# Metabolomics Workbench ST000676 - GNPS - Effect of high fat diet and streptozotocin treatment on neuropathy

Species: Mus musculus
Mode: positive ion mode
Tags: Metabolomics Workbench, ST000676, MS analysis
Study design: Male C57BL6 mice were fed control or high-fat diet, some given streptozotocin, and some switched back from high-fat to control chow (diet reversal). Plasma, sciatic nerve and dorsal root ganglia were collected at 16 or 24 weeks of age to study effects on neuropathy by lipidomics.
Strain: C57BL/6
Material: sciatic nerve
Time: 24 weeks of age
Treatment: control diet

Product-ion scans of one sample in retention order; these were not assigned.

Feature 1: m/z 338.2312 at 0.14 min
mz <- c(59.0632, 60.0637, 60.0828, 149.0234, 171.1335, 256.9584, 279.0902, 279.1495, 296.1604, 296.9604, 303.1491, 320.2067, 321.2108, 321.2578)
intensity <- c(100, 12, 17, 7, 3, 8, 4, 7, 4, 5, 8, 4, 3, 11)

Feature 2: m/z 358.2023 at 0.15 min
mz <- c(88.1112, 91.0546, 98.9770, 149.0233, 152.0631, 228.0959, 256.9633, 297.9919, 313.1447, 341.0929, 341.3600, 358.2047)
intensity <- c(3, 2, 3, 2, 3, 2, 41, 3, 5, 100, 3, 22)

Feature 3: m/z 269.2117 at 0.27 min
mz <- c(104.9918, 141.1276, 164.9529, 166.9518, 186.9945, 194.9545, 210.1644, 227.1402, 233.1862, 251.1638, 251.1986, 252.1555, 252.1928, 252.2288)
intensity <- c(8, 7, 9, 100, 12, 9, 6, 8, 9, 10, 33, 9, 12, 8)

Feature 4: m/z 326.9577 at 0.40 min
mz <- c(98.9835, 104.9918, 112.8947, 174.9910, 189.0667, 226.9825, 228.9847, 244.7890, 244.9521, 251.0042, 252.8569, 253.1096, 268.8301, 326.9591)
intensity <- c(12, 13, 100, 13, 11, 13, 30, 23, 50, 12, 17, 20, 28, 38)

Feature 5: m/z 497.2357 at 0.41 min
mz <- c(136.9394, 218.9421, 234.9160, 300.9453, 316.9194, 332.8932, 398.9228, 414.8933, 497.2325)
intensity <- c(100, 78, 52, 32, 97, 25, 38, 11, 20)

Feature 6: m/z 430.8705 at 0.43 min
mz <- c(136.9398, 234.9168, 332.8943, 430.8698)
intensity <- c(82, 100, 86, 30)

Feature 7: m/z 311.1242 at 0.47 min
mz <- c(112.8948, 114.8921, 135.0787, 136.9370, 160.9015, 191.1055, 209.1167, 212.8670, 221.1165, 237.1129, 266.8354, 293.1774, 293.2118, 311.1268)
intensity <- c(11, 22, 5, 12, 5, 6, 28, 7, 7, 26, 6, 11, 6, 100)

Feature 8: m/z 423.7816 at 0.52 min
mz <- c(88.1165, 160.8988, 177.1129, 326.2008, 363.2723, 364.1229, 378.2747, 406.3501, 407.1458, 415.2495)
intensity <- c(19, 38, 40, 36, 57, 19, 77, 60, 100, 61)

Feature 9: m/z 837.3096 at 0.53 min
mz <- c(409.1760, 423.1684, 423.1875, 423.2214, 425.1343, 426.1291, 437.1897, 451.1310, 451.1822, 453.1659, 453.1855, 455.1530, 652.5366, 837.3033)
intensity <- c(4, 3, 6, 5, 100, 5, 8, 84, 7, 14, 5, 3, 4, 25)

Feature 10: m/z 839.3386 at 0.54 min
mz <- c(425.1351, 453.1661, 839.3386)
intensity <- c(48, 100, 13)

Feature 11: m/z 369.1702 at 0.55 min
mz <- c(59.0634, 88.1125, 105.0690, 133.0672, 175.1414, 214.1033, 249.1149, 287.1089, 287.1201, 308.9467, 309.2172, 351.2213, 352.2404, 369.1700)
intensity <- c(2, 2, 19, 2, 1, 2, 5, 2, 6, 2, 2, 4, 3, 100)

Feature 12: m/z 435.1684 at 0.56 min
mz <- c(119.0856, 120.0887, 121.0916, 135.0793, 136.0834, 137.0853, 165.0313, 183.0414, 229.0013, 283.1437, 379.1062, 417.2183, 418.2197, 435.1650)
intensity <- c(25, 22, 6, 9, 10, 5, 6, 8, 18, 5, 4, 16, 100, 45)
